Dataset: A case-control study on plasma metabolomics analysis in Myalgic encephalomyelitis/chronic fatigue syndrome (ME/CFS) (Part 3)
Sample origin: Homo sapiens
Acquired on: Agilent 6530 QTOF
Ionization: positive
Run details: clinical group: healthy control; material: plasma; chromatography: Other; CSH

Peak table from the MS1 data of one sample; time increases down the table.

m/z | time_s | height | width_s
1589.111 | 312 | 2.4e3 | 3
1694.027 | 312 | 5.4e3 | 10
922.485 | 312 | 3.7e3 | 4
744.596 | 312 | 3.5e3 | 7
909.465 | 312 | 3.1e3 | 2
888.536 | 312 | 2.8e3 | 7
547.401 | 312 | 2.6e3 | 2
982.447 | 312 | 2.4e3 | 5
1504.127 | 312 | 2.4e3 | 8
228.104 | 313 | 3.8e3 | 9
435.321 | 313 | 3.6e3 | 20
1564.144 | 313 | 3.5e3 | 8
1286.379 | 313 | 2.9e3 | 7
1600.155 | 313 | 2.8e3 | 9
821.606 | 313 | 2.8e3 | 3
779.574 | 313 | 2.5e3 | 4
1585.164 | 313 | 2.5e3 | 7
1614.127 | 313 | 6.5e3 | 5
1573.145 | 313 | 5.1e3 | 6
236.168 | 313 | 4.8e3 | 9
890.540 | 313 | 4.6e3 | 14
275.276 | 313 | 4.2e3 | 10
1656.121 | 313 | 4.0e3 | 4
889.551 | 313 | 2.7e3 | 4
1530.142 | 314 | 1.2e4 | 4
1632.131 | 314 | 9.8e3 | 5
789.564 | 314 | 8.2e3 | 6
807.065 | 314 | 6.0e3 | 6
1602.171 | 314 | 5.8e3 | 7
1500.109 | 314 | 4.5e3 | 4
866.621 | 314 | 4.1e3 | 4
823.584 | 314 | 3.4e3 | 7
302.143 | 314 | 2.9e3 | 10
748.038 | 314 | 2.8e3 | 13
824.616 | 314 | 2.4e3 | 8
692.558 | 314 | 5.4e3 | 5
1555.131 | 314 | 4.4e3 | 14
804.569 | 314 | 3.3e3 | 4
901.673 | 314 | 3.2e3 | 9
629.548 | 314 | 3.0e3 | 4
446.369 | 314 | 2.9e3 | 4
381.288 | 314 | 2.7e3 | 5
1675.030 | 314 | 2.6e3 | 6
545.928 | 314 | 2.5e3 | 29
1695.028 | 315 | 7.0e3 | 9
1693.025 | 315 | 6.3e3 | 11
559.947 | 315 | 4.5e3 | 28
922.477 | 315 | 4.1e3 | 10
352.248 | 315 | 4.0e3 | 26
891.546 | 315 | 3.0e3 | 10
152.104 | 315 | 3.0e3 | 5
1562.141 | 315 | 2.9e3 | 8
1502.115 | 315 | 2.8e3 | 4
1512.127 | 315 | 2.4e3 | 4
842.635 | 315 | 1.1e4 | 12
156.114 | 315 | 1.1e4 | 16
380.278 | 315 | 9.9e3 | 25
464.380 | 315 | 4.7e3 | 18
1606.158 | 315 | 3.7e3 | 4
272.268 | 315 | 3.2e3 | 5
1621.179 | 315 | 3.0e3 | 10
1098.842 | 315 | 2.9e3 | 11
867.525 | 315 | 2.9e3 | 5
1556.153 | 316 | 1.0e4 | 6
814.582 | 316 | 4.3e3 | 10
230.141 | 316 | 3.7e3 | 10
804.577 | 316 | 3.6e3 | 6
552.433 | 316 | 3.0e3 | 4
814.571 | 316 | 5.5e3 | 8
199.170 | 316 | 2.4e3 | 8
610.577 | 317 | 5.1e3 | 6
799.589 | 317 | 4.5e3 | 6
592.946 | 317 | 3.6e3 | 13
283.261 | 317 | 3.4e3 | 3
480.390 | 317 | 3.1e3 | 8
453.227 | 317 | 3.0e3 | 10
535.912 | 317 | 3.9e3 | 20
910.468 | 317 | 2.5e3 | 5
776.555 | 317 | 2.5e3 | 5
197.176 | 318 | 5.0e3 | 16
816.611 | 318 | 3.6e3 | 3
1555.165 | 318 | 3.5e3 | 4
868.650 | 318 | 3.2e3 | 12
219.207 | 318 | 2.8e3 | 13
1526.154 | 318 | 6.3e3 | 9
775.565 | 318 | 5.5e3 | 4
611.583 | 318 | 3.1e3 | 5
206.089 | 318 | 3.0e3 | 4
764.558 | 319 | 7.8e3 | 7
165.113 | 319 | 4.1e3 | 7
200.074 | 319 | 3.7e3 | 6
390.284 | 319 | 2.9e3 | 23
822.597 | 319 | 1.1e4 | 6
826.640 | 319 | 4.5e3 | 6
1565.170 | 319 | 3.1e3 | 5
1561.160 | 319 | 2.6e3 | 5
790.572 | 320 | 9.9e3 | 8
253.239 | 320 | 9.9e3 | 22
1510.150 | 320 | 5.5e3 | 5
775.578 | 320 | 5.0e3 | 3
453.227 | 320 | 3.6e3 | 13
150.027 | 320 | 2.7e3 | 11
166.103 | 320 | 2.6e3 | 2
718.573 | 320 | 1.1e4 | 10
255.234 | 320 | 6.3e3 | 20
413.264 | 320 | 3.7e3 | 12
214.093 | 320 | 3.0e3 | 12
848.537 | 320 | 3.0e3 | 6
1539.156 | 320 | 2.8e3 | 6
146.153 | 321 | 5.2e3 | 36
236.167 | 322 | 5.6e3 | 15
720.609 | 322 | 3.4e3 | 5
590.592 | 322 | 2.5e3 | 5
254.242 | 322 | 2.5e3 | 9
748.043 | 322 | 2.5e3 | 10
258.099 | 322 | 4.6e3 | 18
765.566 | 322 | 4.4e3 | 8
338.092 | 322 | 2.9e3 | 11
605.549 | 323 | 1.1e4 | 5
1562.168 | 323 | 1.0e4 | 8
1536.165 | 323 | 9.6e3 | 6
1540.167 | 323 | 6.3e3 | 8
819.605 | 323 | 5.8e3 | 6
230.139 | 323 | 4.4e3 | 51
228.108 | 323 | 3.9e3 | 8
520.432 | 323 | 3.6e3 | 6
816.589 | 323 | 1.2e4 | 5
493.407 | 323 | 4.1e3 | 18
1515.163 | 323 | 3.4e3 | 8
874.545 | 323 | 3.0e3 | 4
1591.180 | 323 | 2.9e3 | 6
852.524 | 323 | 2.5e3 | 4
1602.177 | 324 | 7.9e3 | 5
1588.186 | 324 | 7.2e3 | 6
267.255 | 324 | 4.5e3 | 18
800.619 | 324 | 3.8e3 | 7
636.589 | 324 | 3.1e3 | 5
776.569 | 324 | 2.4e3 | 4
842.626 | 324 | 2.4e3 | 6
1566.186 | 324 | 8.7e3 | 6
302.147 | 324 | 2.6e3 | 4
1192.797 | 325 | 3.7e3 | 5
1603.177 | 325 | 8.2e3 | 6
178.119 | 325 | 5.2e3 | 6
1539.181 | 325 | 4.7e3 | 6
1560.135 | 325 | 3.3e3 | 8
592.953 | 325 | 3.3e3 | 10
1262.871 | 325 | 3.1e3 | 3
801.615 | 325 | 2.5e3 | 5
1607.166 | 326 | 9.8e3 | 5
1565.188 | 326 | 6.5e3 | 5
892.645 | 326 | 4.4e3 | 3
667.602 | 326 | 3.7e3 | 5
914.533 | 326 | 3.6e3 | 6
1517.158 | 326 | 2.9e3 | 2
205.185 | 326 | 2.9e3 | 6
300.146 | 326 | 7.4e3 | 27
1618.172 | 326 | 7.1e3 | 5
1631.194 | 326 | 5.7e3 | 4
1583.158 | 326 | 5.6e3 | 7
1592.173 | 326 | 3.6e3 | 6
1250.866 | 326 | 3.4e3 | 3
518.885 | 326 | 2.5e3 | 15
754.598 | 327 | 1.2e4 | 6
832.581 | 327 | 1.1e4 | 8
1221.826 | 327 | 1.1e4 | 5
766.571 | 327 | 9.8e3 | 4
1278.906 | 327 | 7.6e3 | 4
1561.136 | 327 | 7.3e3 | 4
806.583 | 327 | 7.1e3 | 5
1236.849 | 327 | 5.2e3 | 4
1563.156 | 327 | 4.7e3 | 5
1558.131 | 327 | 4.2e3 | 5
381.282 | 327 | 4.1e3 | 12
242.120 | 327 | 4.0e3 | 25
520.882 | 327 | 3.9e3 | 8
1476.095 | 327 | 3.8e3 | 3
1527.127 | 327 | 3.4e3 | 3
1199.779 | 327 | 3.3e3 | 3
1235.830 | 327 | 3.1e3 | 3
704.572 | 327 | 2.9e3 | 9
959.464 | 327 | 2.8e3 | 2
1482.139 | 327 | 2.7e3 | 3
479.391 | 327 | 1.2e4 | 25
582.543 | 327 | 9.2e3 | 4
860.616 | 327 | 7.7e3 | 5
195.122 | 327 | 6.0e3 | 23
1518.138 | 327 | 5.1e3 | 3
809.603 | 327 | 4.4e3 | 5
853.473 | 327 | 3.5e3 | 4
166.100 | 327 | 3.1e3 | 8
1610.133 | 327 | 2.8e3 | 3
924.014 | 327 | 2.8e3 | 9
368.424 | 327 | 2.4e3 | 5
1478.142 | 328 | 5.2e3 | 4
533.904 | 328 | 3.8e3 | 25
1524.080 | 328 | 1.1e4 | 4
1555.178 | 328 | 6.3e3 | 4
775.544 | 328 | 6.1e3 | 3
1501.090 | 328 | 6.0e3 | 5
